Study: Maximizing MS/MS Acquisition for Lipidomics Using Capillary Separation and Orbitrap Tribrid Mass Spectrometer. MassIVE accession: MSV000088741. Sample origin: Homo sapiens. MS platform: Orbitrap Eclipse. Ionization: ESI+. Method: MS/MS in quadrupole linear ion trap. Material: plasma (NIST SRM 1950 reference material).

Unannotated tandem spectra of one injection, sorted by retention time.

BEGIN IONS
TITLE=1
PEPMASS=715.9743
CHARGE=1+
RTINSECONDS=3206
121.1101 10
356.7400 28
357.2180 9
372.0600 8
384.7220 65
398.8750 10
399.8990 29
400.6650 10
426.7860 85
440.7331 10
441.7480 37
442.6700 8
468.8880 76
483.8780 34
493.7810 16
510.8850 100
514.7231 41
515.2310 9
521.9501 22
536.8351 8
538.0740 8
542.9790 35
547.9230 9
564.0540 13
564.7860 10
578.8970 35
592.0811 25
606.0261 36
END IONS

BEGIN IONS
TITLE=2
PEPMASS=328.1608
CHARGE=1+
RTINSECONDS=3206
57.0271 10
60.0301 2
69.0581 2
72.1040 2
72.9900 7
85.0800 3
88.0520 4
91.0781 10
94.9470 2
98.9810 11
102.0641 7
111.0040 4
113.1050 3
129.0930 2
164.2151 2
167.1040 3
221.0961 97
224.9870 42
227.0240 4
228.2231 2
229.1980 3
230.0730 3
233.9550 8
239.0300 100
243.0001 4
243.8520 5
250.8310 3
310.1020 2
END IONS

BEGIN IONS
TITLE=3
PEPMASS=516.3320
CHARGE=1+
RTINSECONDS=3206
85.1080 4
102.0611 100
117.0390 2
119.1351 5
127.0900 4
135.0790 2
203.8421 2
214.8050 2
218.8400 1
219.2020 2
246.0911 2
252.1061 2
252.9970 2
321.2700 3
325.3751 3
327.2881 3
355.2310 7
355.7960 1
388.2621 2
393.2080 2
415.2711 4
422.0370 2
440.8871 4
442.9230 1
456.1330 2
457.1710 2
475.0530 4
499.2550 3
END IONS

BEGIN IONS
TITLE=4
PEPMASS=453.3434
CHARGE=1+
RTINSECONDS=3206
56.9600 7
58.9890 4
83.0371 12
87.0301 6
88.0351 7
89.0380 13
100.0171 7
133.0141 7
148.9510 8
209.1870 20
226.8650 5
228.1660 5
229.2200 6
272.7460 6
273.2000 5
289.6971 5
300.3270 4
307.0440 6
326.0861 4
336.1950 9
343.2030 6
369.0330 6
383.6820 8
397.9680 6
410.6850 4
411.4140 8
435.2450 100
436.1020 7
END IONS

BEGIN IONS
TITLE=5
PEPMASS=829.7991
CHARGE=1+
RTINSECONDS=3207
86.0740 9
95.0620 21
96.0030 4
96.9150 5
110.8860 4
135.0000 4
163.9980 6
184.0800 57
185.0790 5
225.1580 7
240.7930 3
296.7561 4
346.2640 3
388.3541 3
411.0080 4
426.7740 3
510.0020 5
523.0720 4
523.4520 51
549.2690 3
570.1420 10
570.6730 100
571.5121 10
592.4790 3
606.7410 3
646.4430 3
648.3320 6
770.5440 3
END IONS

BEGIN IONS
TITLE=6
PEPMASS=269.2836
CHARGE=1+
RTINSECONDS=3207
57.0290 8
68.9880 5
71.0111 2
79.0711 1
83.0041 4
88.1080 2
92.9601 1
97.0061 5
98.9741 100
107.1250 1
109.1381 1
111.1510 1
123.1590 1
133.1140 1
135.1131 1
142.0460 2
149.0621 1
153.0280 1
167.0020 1
185.1440 2
209.1240 2
213.1790 4
241.1781 1
251.2070 2
END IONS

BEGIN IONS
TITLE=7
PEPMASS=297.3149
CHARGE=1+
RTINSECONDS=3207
54.9410 26
57.0160 22
58.9661 3
68.9920 10
70.9841 6
73.0051 21
74.0090 6
75.0300 5
78.9590 6
81.0620 14
83.0740 9
90.9830 18
91.9790 7
93.0280 8
95.1210 7
97.0200 7
107.1040 3
181.0941 4
213.1070 3
224.9901 33
226.0060 18
226.9901 100
228.2380 3
228.9530 13
255.0101 4
266.9990 4
281.1710 8
283.0400 11
END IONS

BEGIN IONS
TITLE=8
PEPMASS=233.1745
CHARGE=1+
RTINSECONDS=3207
55.0281 14
56.8990 100
59.0141 28
69.0290 21
78.9701 8
86.0920 10
95.0711 13
100.0890 9
100.9601 10
104.9391 32
107.1040 11
111.0060 8
121.0530 40
131.0601 8
133.0320 20
135.1260 28
146.9200 8
149.1880 8
159.0260 23
173.0230 26
175.0040 17
177.0591 56
177.9470 11
191.1080 29
205.1300 26
215.2140 27
216.8280 9
218.0641 14
END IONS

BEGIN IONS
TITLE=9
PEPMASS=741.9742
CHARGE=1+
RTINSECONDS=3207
88.0990 15
123.0500 16
183.9560 19
185.1330 12
201.9621 15
324.3240 14
354.9930 12
359.2460 11
425.7211 22
426.8160 15
452.7101 79
467.8490 37
468.7180 16
470.6670 14
494.7990 48
496.3930 12
509.3950 13
509.9680 100
523.8600 30
526.7590 17
536.8431 56
537.1620 64
538.0130 14
541.6110 20
559.6650 15
576.8671 22
618.7650 63
619.1800 77
END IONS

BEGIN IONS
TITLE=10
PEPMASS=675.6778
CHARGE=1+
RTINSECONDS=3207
175.2221 6
184.1090 31
355.3251 7
355.8290 16
369.1470 7
369.4500 38
370.7620 7
371.7180 11
382.7600 10
383.7810 60
398.0231 7
398.6600 21
399.0560 12
400.0430 6
425.7240 73
439.6790 7
440.7130 9
441.9090 7
466.9311 6
467.8091 59
468.2110 7
482.1360 6
482.8730 19
509.9480 77
524.8870 49
550.9980 6
551.9960 100
584.0660 16
END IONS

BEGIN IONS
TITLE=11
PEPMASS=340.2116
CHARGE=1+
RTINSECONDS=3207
56.9641 100
59.0151 16
70.0691 17
71.0070 19
83.0820 12
88.0700 15
95.1180 30
97.0000 15
98.0650 13
101.0270 12
102.0451 25
135.0120 12
148.8340 12
163.8510 22
164.7961 35
178.8820 19
192.0271 15
209.2661 13
210.1651 32
220.8990 13
221.2481 31
227.1280 21
237.8440 19
249.1211 49
267.2220 24
276.9710 21
284.1540 23
304.0221 13
END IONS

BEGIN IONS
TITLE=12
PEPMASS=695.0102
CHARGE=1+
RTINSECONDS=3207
73.0161 11
121.0741 4
149.0780 33
167.0240 31
221.1730 57
225.0511 73
226.9921 5
239.0380 100
281.0280 6
295.0640 54
299.0121 56
301.3380 4
313.0710 4
359.8071 4
369.1220 32
387.8840 4
402.7041 6
429.0391 5
430.0110 6
443.9570 5
471.8971 7
513.9070 10
527.9791 4
528.8890 8
554.8550 4
555.9791 30
588.1940 10
652.3280 4
END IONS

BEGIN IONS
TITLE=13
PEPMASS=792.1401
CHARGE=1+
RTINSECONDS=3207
85.8820 4
102.0881 100
105.0530 5
181.0490 5
184.1870 15
220.7920 4
316.1620 5
384.9410 6
423.8650 6
465.8730 5
497.7640 6
511.7350 5
515.2910 4
525.2231 4
542.5350 6
549.6480 7
549.9661 6
554.7950 4
555.5750 4
581.8351 6
583.4120 7
583.7270 4
672.2700 7
733.5460 4
740.7630 8
764.6990 5
775.0901 8
775.7581 4
END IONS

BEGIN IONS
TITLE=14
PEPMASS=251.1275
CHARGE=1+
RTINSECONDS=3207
57.0201 9
59.0031 100
81.0110 2
95.1040 9
99.0100 23
107.0980 3
109.0030 3
111.1141 2
117.0700 4
119.1480 1
120.0190 11
121.0721 2
134.9630 2
149.0101 22
151.8910 1
152.9941 8
157.0630 2
162.9191 5
167.0380 1
172.9930 2
174.9360 3
177.0940 2
187.2100 3
190.8010 2
195.0880 2
205.2360 2
215.0700 2
233.0650 12
END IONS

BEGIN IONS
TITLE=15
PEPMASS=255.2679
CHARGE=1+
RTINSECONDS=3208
54.9410 29
56.9440 100
58.9050 11
66.9810 12
69.0541 72
71.0280 39
81.0840 17
83.0430 75
84.9661 31
88.0341 12
93.0770 19
94.9511 37
97.0621 45
99.0401 30
111.1260 16
114.0801 24
119.1570 13
121.1200 20
135.0221 24
142.0340 29
149.0330 36
172.9811 23
181.0561 19
194.8930 22
199.0640 23
209.0121 12
213.0281 14
237.1821 21
END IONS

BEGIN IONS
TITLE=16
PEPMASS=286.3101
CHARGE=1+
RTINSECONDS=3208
56.9920 100
68.9860 18
71.0690 40
83.0850 22
85.0250 20
87.9131 13
89.0120 15
98.0890 9
99.0341 15
107.0430 9
108.9991 12
111.1420 38
111.9580 12
124.0611 15
129.9740 10
140.9350 10
143.9670 12
153.0650 40
156.1530 9
176.1650 11
226.0230 11
233.1501 15
244.0741 24
258.2661 11
268.7310 10
269.3121 14
269.9710 19
271.9401 10
END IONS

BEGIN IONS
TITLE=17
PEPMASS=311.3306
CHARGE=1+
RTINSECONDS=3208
54.9730 1
57.0260 6
58.9601 3
69.0021 5
72.9851 18
74.9810 2
81.0420 2
83.0441 3
85.0920 2
90.9981 18
95.0230 3
97.1130 4
101.0151 3
101.9510 2
109.0781 1
110.9881 2
149.1161 1
166.8670 1
180.9840 1
220.9971 82
223.1120 2
224.9420 47
226.8230 3
229.1951 1
237.0471 2
238.9700 100
241.9071 1
END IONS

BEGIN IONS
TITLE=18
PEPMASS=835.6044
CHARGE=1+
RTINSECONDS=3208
71.0300 7
86.0520 8
87.9641 4
102.0140 6
146.8951 5
184.1541 100
185.2010 24
187.0010 3
273.0871 6
276.9650 6
354.9601 3
367.3190 4
441.9130 5
500.0430 3
518.5410 3
524.3771 4
550.5441 7
553.4830 3
563.4130 3
654.6000 23
727.0030 4
734.6420 8
777.3630 3
778.3940 3
778.7661 14
784.7460 3
801.2241 3
819.3210 3
END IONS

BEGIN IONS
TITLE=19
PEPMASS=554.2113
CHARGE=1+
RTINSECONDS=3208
102.1250 14
220.8970 5
223.1210 15
224.9650 11
227.0260 6
239.0550 7
241.1420 8
285.1480 5
296.9750 8
299.0380 7
301.0351 7
355.0570 12
356.8520 25
357.3230 4
357.7830 25
371.4230 6
373.0361 7
384.8040 44
385.8240 100
395.7940 5
426.8250 12
427.7640 66
428.2880 5
453.3510 12
468.8600 7
469.2800 6
469.8460 44
511.9280 7
END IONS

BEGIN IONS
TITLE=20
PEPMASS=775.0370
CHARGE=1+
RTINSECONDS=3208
184.0800 22
314.2341 37
314.7430 17
315.3680 100
356.2120 18
372.2010 15
383.7450 37
424.8141 25
426.1250 14
440.8820 28
467.6940 27
468.0831 16
471.9081 30
482.8050 26
483.8111 14
498.9580 13
509.9460 100
510.3030 15
513.8110 32
522.7290 21
541.7160 29
542.0960 32
552.2340 15
563.0000 19
578.0320 59
605.0290 47
605.4700 14
715.0400 66
END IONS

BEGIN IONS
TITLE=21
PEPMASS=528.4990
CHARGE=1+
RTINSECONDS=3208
57.9980 1
84.9620 1
85.9510 3
102.1070 100
103.1420 25
104.1080 26
113.0040 1
178.8830 1
184.0780 28
195.1310 1
196.0820 1
201.1771 1
216.9980 1
355.6981 2
366.8540 2
403.1990 1
404.0850 2
452.2010 1
486.9270 1
511.3420 9
END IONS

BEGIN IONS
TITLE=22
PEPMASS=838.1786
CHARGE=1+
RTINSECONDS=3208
103.1060 10
120.9671 10
184.0700 10
185.0300 12
226.7511 11
384.7771 14
399.6700 11
415.1790 8
426.7421 11
441.7691 8
467.9311 10
468.9600 18
484.4091 8
510.8791 34
520.0270 8
525.8760 38
526.3890 19
526.9100 8
540.6030 12
542.8470 12
552.8610 100
583.9720 12
584.7521 43
585.1580 27
684.0070 8
796.3760 14
805.2540 9
820.2500 15
END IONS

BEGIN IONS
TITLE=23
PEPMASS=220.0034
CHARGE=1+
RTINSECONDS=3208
54.9851 6
57.0081 13
77.0270 20
78.0570 6
92.0870 8
93.0830 6
95.1190 91
96.0450 100
105.1360 9
106.0101 13
114.9611 11
120.1271 6
120.9900 7
132.9440 16
136.0260 7
140.9541 38
141.8640 50
158.8940 27
159.8590 19
160.1980 9
161.9740 7
164.1100 6
173.0460 10
177.9740 69
190.0311 7
201.8901 9
204.0081 7
205.1620 15
END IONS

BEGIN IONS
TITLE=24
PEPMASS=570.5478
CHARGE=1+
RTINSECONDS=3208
69.0650 44
71.0300 92
72.9780 26
74.0850 12
81.0840 97
81.9810 12
83.0581 87
84.0720 19
85.0180 51
88.9990 75
93.0911 20
102.1110 31
107.0551 26
109.1070 100
121.1000 59
123.1651 79
133.0400 40
135.0850 58
144.1571 14
148.8730 17
158.1950 20
177.0371 24
202.2181 16
225.1690 80
254.0540 25
445.7521 21
537.2911 23
567.5500 16
END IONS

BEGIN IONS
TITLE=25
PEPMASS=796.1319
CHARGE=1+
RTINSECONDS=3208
86.0710 2
102.0841 100
184.0570 3
279.2140 2
336.1530 3
358.6800 4
401.4670 2
411.1490 2
427.8590 3
428.7431 6
484.7100 4
496.3380 2
512.7780 2
521.1340 3
525.8550 3
526.9840 6
528.0930 2
533.1760 3
554.6240 2
555.0850 25
559.7410 5
572.0981 5
578.1090 2
586.8750 7
590.8160 5
628.3100 3
666.3970 2
696.2801 2
END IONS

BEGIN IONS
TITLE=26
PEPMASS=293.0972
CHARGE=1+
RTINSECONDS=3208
56.9530 11
58.9730 9
70.9950 8
74.0690 4
85.0381 6
95.0211 8
101.0891 100
109.1130 4
122.9830 83
124.9240 4
135.1260 4
149.0240 20
151.0681 4
161.1400 2
162.9140 4
179.0350 3
180.8940 7
187.1291 3
190.8110 4
196.9070 10
209.1151 3
214.7920 3
237.1260 6
245.9350 3
247.0370 4
264.9470 4
275.1541 6
278.3230 3
END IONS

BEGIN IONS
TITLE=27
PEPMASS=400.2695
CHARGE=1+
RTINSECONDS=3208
54.9671 8
56.9431 17
71.0110 10
74.0850 3
83.0200 6
84.0931 5
85.0760 5
88.0880 100
89.0561 5
101.1260 4
102.0570 12
110.9971 13
122.9231 4
129.0071 4
147.1481 8
199.0340 14
200.1640 9
214.1581 5
220.9920 9
239.1800 8
249.1321 17
267.1350 20
277.1420 14
295.1910 9
355.3381 3
356.8180 3
358.1930 3
358.6690 4
END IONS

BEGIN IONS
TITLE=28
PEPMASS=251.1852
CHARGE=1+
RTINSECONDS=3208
57.0200 39
58.9390 74
59.9870 38
68.9820 7
83.0390 5
85.0610 8
87.9590 5
100.9881 27
102.0990 100
119.8410 5
121.0841 14
122.9221 11
140.0231 9
148.9681 12
150.0750 21
154.1560 12
163.1030 7
174.0960 6
174.9250 7
176.1500 6
182.2280 6
195.9250 30
196.2440 7
209.1351 5
209.9111 8
223.9320 11
233.9080 19
235.1400 50
END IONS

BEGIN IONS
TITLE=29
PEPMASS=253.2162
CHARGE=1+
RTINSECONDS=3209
55.0370 13
56.9461 86
66.9940 14
68.9500 22
71.0320 24
81.0510 25
83.0860 15
84.9261 20
95.0790 37
97.0481 31
99.0051 88
104.9281 10
109.0890 42
123.0270 25
125.0570 10
137.1651 19
140.9830 72
145.0440 11
151.1360 13
154.9210 12
165.0031 12
169.1510 13
179.1291 41
197.0721 100
206.9811 15
211.0970 9
225.2440 13
235.0791 43
END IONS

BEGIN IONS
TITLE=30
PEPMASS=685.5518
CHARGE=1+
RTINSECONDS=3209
85.0720 2
154.9890 2
224.7680 6
239.1370 5
286.1490 5
299.0000 4
325.1130 2
342.1690 4
349.2591 4
354.9810 4
355.3690 5
355.8180 4
356.3661 3
358.9960 20
360.0861 15
361.2660 4
379.2160 3
411.9801 3
428.8040 7
429.1880 2
430.0140 6
489.2660 2
495.9900 3
506.2280 2
552.4840 4
570.5500 100
571.3721 3
604.0990 5
END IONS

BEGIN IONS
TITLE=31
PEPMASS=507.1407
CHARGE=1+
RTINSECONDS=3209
102.1190 27
122.9671 100
123.9450 15
285.1360 7
348.8120 5
354.0190 28
355.8520 13
367.8430 10
380.3911 12
380.7290 7
381.4160 22
381.8150 42
384.4690 8
392.0450 5
412.0990 15
414.1970 5
415.0370 7
419.9041 6
423.8150 45
426.7191 15
438.4420 5
444.7970 7
452.2780 6
465.8620 8
476.4210 6
479.8251 6
490.3830 6
494.2580 6
END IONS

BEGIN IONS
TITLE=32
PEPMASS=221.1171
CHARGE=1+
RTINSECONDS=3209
54.9680 2
57.0640 5
57.8950 2
58.9611 2
61.0240 2
72.0760 2
73.0380 92
74.0230 52
74.8971 4
87.0151 8
88.1111 9
91.0601 100
92.0820 54
104.0680 2
105.0591 3
106.0211 4
109.9910 2
132.9820 2
137.0460 3
142.0160 2
143.9950 2
152.0550 3
162.1300 4
166.0580 5
176.0010 2
180.0910 2
204.0780 2
208.0870 7
END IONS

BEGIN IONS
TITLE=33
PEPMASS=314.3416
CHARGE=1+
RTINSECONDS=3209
54.9100 51
56.9410 7
71.0330 3
73.0130 2
79.0331 5
81.0611 31
83.0530 2
85.0310 1
88.1220 2
91.0811 100
92.1220 56
97.1060 2
99.0201 9
100.1370 2
111.0510 3
123.1140 1
125.1660 1
148.9130 41
149.9641 35
153.0471 3
224.1240 1
225.0800 66
226.0180 5
226.8951 1
228.0950 3
241.1510 1
242.0510 2
END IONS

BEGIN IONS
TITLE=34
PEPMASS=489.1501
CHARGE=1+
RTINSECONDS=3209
72.9931 36
88.0810 27
91.0710 17
92.9410 14
102.0340 18
103.0900 18
105.0820 97
123.0621 100
148.9260 19
202.2090 17
227.1130 15
245.0740 18
282.2120 16
302.1980 16
319.2150 21
331.3090 13
338.9810 17
355.9561 14
358.4130 23
360.6831 18
362.8150 16
400.8720 64
401.2731 19
410.8110 34
411.2500 97
419.0610 94
447.2811 28
471.5010 30
END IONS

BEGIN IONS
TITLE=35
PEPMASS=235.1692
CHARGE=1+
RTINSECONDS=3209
54.9101 23
56.9350 93
58.9201 87
69.0140 46
81.0800 52
83.0231 38
85.0830 19
94.9520 100
97.0050 50
105.1230 19
107.0720 69
111.0010 26
119.0860 24
121.1510 40
122.9631 29
131.0230 34
132.8940 30
137.0981 31
139.0580 28
148.9150 59
162.9991 36
180.8630 30
181.2291 31
190.9931 33
195.1120 23
209.1200 57
210.8310 19
220.0760 26
END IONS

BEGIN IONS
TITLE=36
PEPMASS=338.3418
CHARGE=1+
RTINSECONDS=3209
56.9610 100
68.9941 26
71.0800 38
83.0810 38
84.0881 21
88.0150 19
97.0480 35
97.9571 17
100.1081 37
101.0920 13
109.0491 12
121.1080 14
129.1411 13
147.0021 16
149.1510 13
164.0670 13
165.0200 25
181.9751 25
193.0760 16
197.2091 13
209.0751 15
210.1131 22
213.1530 15
249.1470 32
267.1370 30
280.2670 13
305.2801 24
323.3200 13
END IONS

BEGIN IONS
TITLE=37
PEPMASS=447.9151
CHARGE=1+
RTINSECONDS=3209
72.9150 22
73.9310 8
85.0971 17
90.9701 25
98.9550 100
100.0050 7
148.9310 16
155.9511 9
167.0050 18
167.8410 7
170.0121 8
171.2201 8
208.9010 54
211.0040 32
222.9661 14
318.8450 8
320.8460 57
339.2230 7
342.8740 17
344.0091 20
345.1500 7
358.9800 14
360.0090 11
360.3260 8
360.7591 10
361.9980 86
384.6700 12
430.9051 15
END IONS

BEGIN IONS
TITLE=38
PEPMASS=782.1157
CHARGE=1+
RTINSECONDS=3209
86.0620 5
88.0721 36
124.9740 2
146.8770 1
184.0320 100
426.8230 2
455.6701 1
468.8660 5
484.7350 2
496.4600 2
510.8900 5
514.9031 1
524.6990 2
525.9380 4
526.3680 1
552.1901 1
552.9930 18
553.6431 1
584.8831 8
588.8980 3
723.4510 1
END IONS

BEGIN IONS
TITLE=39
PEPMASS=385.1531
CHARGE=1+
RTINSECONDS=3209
72.8991 19
73.9570 11
91.0490 22
99.0390 6
101.9360 6
149.0491 21
149.9360 5
167.0580 29
221.0910 24
221.9890 9
223.1380 23
225.0440 61
226.0510 30
227.0441 100
228.0920 9
229.0020 22
239.1340 31
239.9170 6
241.0761 54
285.0511 5
297.1150 22
297.9881 7
298.3160 8
298.9830 14
300.2800 7
300.9670 28
358.6830 35
359.1600 6
END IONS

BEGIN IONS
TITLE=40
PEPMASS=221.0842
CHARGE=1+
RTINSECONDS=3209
56.9710 3
59.0110 2
69.0210 2
73.0301 22
73.9550 2
74.9431 6
78.9800 1
81.0270 3
83.1180 2
88.9510 1
91.0520 17
93.0011 10
95.0460 2
97.1260 2
99.0840 2
107.1020 2
109.1481 3
121.0100 4
123.0901 2
125.0361 2
149.0150 100
163.0291 3
166.9571 2
176.9591 5
180.9420 4
195.0660 1
205.1691 2
208.9990 6
END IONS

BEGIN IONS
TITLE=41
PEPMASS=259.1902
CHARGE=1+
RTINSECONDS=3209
44.9640 29
54.9060 72
57.0121 92
68.9750 37
83.0320 41
95.0041 42
99.0090 62
101.0720 68
104.9191 22
107.1010 34
111.1001 100
121.0941 50
122.8931 83
129.1130 59
132.9991 35
135.0900 38
143.0270 27
147.0680 28
148.9570 26
157.1370 34
161.0391 22
175.1540 54
184.9711 31
189.2330 34
199.1470 50
203.1241 67
217.0700 62
241.2600 66
END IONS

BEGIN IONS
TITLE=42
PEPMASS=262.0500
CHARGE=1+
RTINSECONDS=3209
44.9040 4
68.0170 3
86.8700 3
87.9591 4
98.9751 23
109.0590 3
115.1350 6
121.9601 3
128.0400 4
132.8820 4
145.8850 5
158.8230 16
160.0430 12
171.9381 7
173.0200 8
173.9331 9
175.0880 3
177.9490 100
179.9330 3
184.1240 3
188.9130 3
189.8051 3
200.1290 5
201.0841 4
214.1661 6
217.9911 7
220.1411 7
245.1201 7
END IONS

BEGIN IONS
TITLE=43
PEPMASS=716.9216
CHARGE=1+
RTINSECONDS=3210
357.8260 31
383.9790 26
396.8040 25
400.7870 35
427.8150 74
442.4550 28
446.8410 24
468.5050 25
469.8260 100
483.8790 54
485.0300 23
496.7180 21
497.6650 20
508.8330 23
510.9500 47
511.9240 97
522.5980 41
522.9670 60
536.7861 38
537.9581 33
543.8810 85
564.9930 47
579.0441 28
579.9141 61
580.2970 24
592.6680 25
593.0400 36
606.9960 57
END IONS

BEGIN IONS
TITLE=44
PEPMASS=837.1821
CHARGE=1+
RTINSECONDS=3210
102.1250 100
184.1090 46
186.2351 10
223.1671 8
342.2730 7
359.9650 8
362.8070 8
413.9490 9
417.1340 10
426.0670 13
472.9021 7
482.8070 8
498.0340 8
509.9730 27
513.0870 8
524.8160 21
551.9710 15
552.9060 8
555.0151 13
557.2460 22
583.0020 9
583.8110 11
585.0690 13
586.7831 17
591.5290 16
623.8160 7
633.0150 7
778.6110 8
END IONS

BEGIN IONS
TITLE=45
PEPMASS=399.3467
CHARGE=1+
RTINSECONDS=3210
56.9661 28
58.0251 6
71.0570 11
88.0900 100
89.1141 7
95.0270 5
101.0150 12
102.1190 27
111.1031 9
123.0850 8
129.0371 9
147.0500 8
149.0940 4
150.9551 6
193.1300 4
199.0630 16
200.1631 6
239.1721 6
249.1191 19
267.0790 12
277.1390 16
295.1470 13
356.7010 42
357.1270 21
358.9770 26
364.0050 4
372.0430 6
373.1311 19
END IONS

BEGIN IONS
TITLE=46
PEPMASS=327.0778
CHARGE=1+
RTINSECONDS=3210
56.9260 4
59.0260 2
68.9930 2
72.9521 8
82.9800 4
84.0841 2
90.0921 3
91.0651 10
94.9450 2
99.0040 15
100.0300 2
111.1181 3
113.0450 1
153.1030 3
153.9461 6
163.9431 2
166.8401 1
174.9910 2
221.1650 81
225.0250 30
227.0241 5
230.2741 3
232.9540 2
234.0870 1
239.0771 100
244.1011 3
252.1010 3
293.9680 1
END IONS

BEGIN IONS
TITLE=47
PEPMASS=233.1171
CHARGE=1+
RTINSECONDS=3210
56.9910 100
58.9851 60
68.9540 18
71.0220 10
87.0270 17
104.9740 17
106.9950 13
108.9850 31
110.0330 10
117.0640 15
119.0780 43
131.0530 10
143.0531 20
144.8890 11
147.0661 11
149.0701 25
158.9850 33
168.8451 12
173.1560 11
175.0790 36
177.1161 44
178.1690 23
188.8650 12
191.2011 33
205.0451 36
215.0690 34
215.8250 12
216.9150 13
END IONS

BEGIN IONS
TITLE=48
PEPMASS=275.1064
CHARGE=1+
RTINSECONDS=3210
56.9711 13
58.9870 6
70.9660 5
83.0631 6
93.0951 8
95.0940 15
105.0830 100
110.9220 5
118.9641 7
121.1371 10
123.1091 6
131.1100 10
134.1210 8
138.9410 7
148.8580 11
163.1460 5
165.1420 5
175.1221 10
178.9290 4
186.8700 5
190.8930 6
197.1640 28
205.1190 8
215.1441 11
229.0300 5
233.1310 5
247.3040 8
257.2720 14
END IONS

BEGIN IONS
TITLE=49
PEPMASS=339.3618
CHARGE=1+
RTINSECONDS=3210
54.9760 32
56.9850 95
66.9140 18
69.0970 100
70.0161 18
72.1061 28
83.0051 95
83.9861 43
85.0840 40
95.0390 56
97.0851 96
100.0140 20
111.1130 53
111.9960 20
114.1220 20
121.0270 46
122.0870 26
125.0770 34
129.0640 23
135.0340 33
136.1401 23
139.0710 24
149.0611 30
150.1340 22
283.1350 44
304.2950 44
321.1830 23
322.3000 54
END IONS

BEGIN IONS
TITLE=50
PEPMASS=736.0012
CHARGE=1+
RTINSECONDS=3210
74.0640 47
88.0831 73
183.9191 13
202.1400 12
355.7491 23
383.7241 25
399.7861 19
411.9740 13
414.9140 15
425.7440 36
426.9921 19
440.7960 17
443.0271 17
443.8600 16
467.9210 38
482.8231 48
487.2771 12
499.8690 11
509.7820 23
512.9031 11
524.8210 35
525.9800 26
551.9730 100
561.9250 19
569.1430 13
578.6570 14
584.0890 33
657.7790 12
END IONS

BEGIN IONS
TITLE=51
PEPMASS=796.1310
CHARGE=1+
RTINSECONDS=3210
88.1130 19
103.1340 100
130.1660 27
183.8380 22
184.2101 84
363.9680 17
471.4780 20
471.9380 24
481.0851 19
483.2140 19
488.3040 21
514.0980 47
521.2361 23
527.8411 20
555.1401 51
558.2820 22
561.0600 25
586.8670 17
590.3611 24
627.9730 19
628.3310 26
632.9610 18
655.9140 22
721.9890 24
744.3970 52
745.9380 29
776.9530 49
788.4380 24
END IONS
